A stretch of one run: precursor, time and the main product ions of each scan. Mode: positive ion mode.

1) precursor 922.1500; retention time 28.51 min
strong (>30%): 581.311 333.249
medium (5-30%): 305.235 563.338 725.347 489.346 579.403 335.199 743.118 331.154
weak (<5%): 471.484 724.737 707.546 507.439 307.239 723.305

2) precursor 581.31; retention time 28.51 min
strong (>30%): 563.395 489.291 333.279
medium (5-30%): 241.126 471.439 305.244 335.359 331.302 507.408 307.195 231.185 259.211 339.161 453.478 279.232 213.237 239.260 387.423

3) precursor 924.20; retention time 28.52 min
strong (>30%): 581.351 333.210 582.382
medium (5-30%): 305.223 725.299 563.347 742.724 489.350 335.225 334.206 726.329 743.522 564.364
weak (<5%): 651.266 471.309 306.219 707.366 331.266

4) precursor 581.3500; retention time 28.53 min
strong (>30%): 563.413 489.414 471.316
medium (5-30%): 564.476 333.235 305.159 507.354 335.274 241.059 307.325 490.425 229.149 331.195 213.131 453.381 239.183 199.135 259.186

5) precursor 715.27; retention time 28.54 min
strong (>30%): 547.302 671.383 301.023 257.169 309.148
medium (5-30%): 627.238 353.012 265.047 221.027 495.354 397.147 451.144 441.121 407.250 503.378 583.328 311.223 459.183

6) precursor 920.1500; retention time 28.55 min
strong (>30%): 579.345 305.217 723.293 331.241
medium (5-30%): 487.439 561.452 741.196 469.371 333.295 705.369
weak (<5%): 467.307 307.220 493.372 739.938 740.544 257.255 329.270 687.286

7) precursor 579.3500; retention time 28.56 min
strong (>30%): 561.345 487.260 305.166 469.274 505.418 331.303 213.034
medium (5-30%): 257.014 509.206 365.188 359.167 239.119 229.033 333.135 537.381 231.095 249.211 279.209

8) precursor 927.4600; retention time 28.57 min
strong (>30%): 651.261 679.300
medium (5-30%): 652.277 680.324 584.417 585.429 765.408 489.264
weak (<5%): 517.264 583.414 335.225 766.470 677.256 405.256 586.474 653.271 566.523 490.287

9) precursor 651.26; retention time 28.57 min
strong (>30%): 489.217
medium (5-30%): 490.293 405.130 347.135
weak (<5%): 403.127

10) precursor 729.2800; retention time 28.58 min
strong (>30%): 547.262 315.119 685.231 271.165 309.156 265.063 641.324 353.062
medium (5-30%): 503.198 509.387 465.266 221.168 441.027 579.070 529.215 459.280 622.720 223.199

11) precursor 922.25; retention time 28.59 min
strong (>30%): 581.355 333.198 305.199
medium (5-30%): 579.360 725.358 563.466 580.661 331.212 489.387 335.225 743.090 723.308 740.718 724.465 306.212 741.568 471.493
weak (<5%): 307.151

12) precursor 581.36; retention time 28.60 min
strong (>30%): 563.434 489.427 305.213
medium (5-30%): 471.327 333.313 562.426 259.183 335.252 507.337 241.226 243.173 213.197 488.468 497.408 239.068 405.364 351.183 363.375

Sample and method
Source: Ostreococcus marinus
Mass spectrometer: LTQ XL
Preparation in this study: Total lipid extracts of phytoplankton cultures analysed by LC-MS on an LTQ XL in positive ion mode.
Method: LTQ XL, positive mode
Extract: total lipid extract
Title: Eukaryotic marine phytoplankton cultures total lipid extracts positive mode
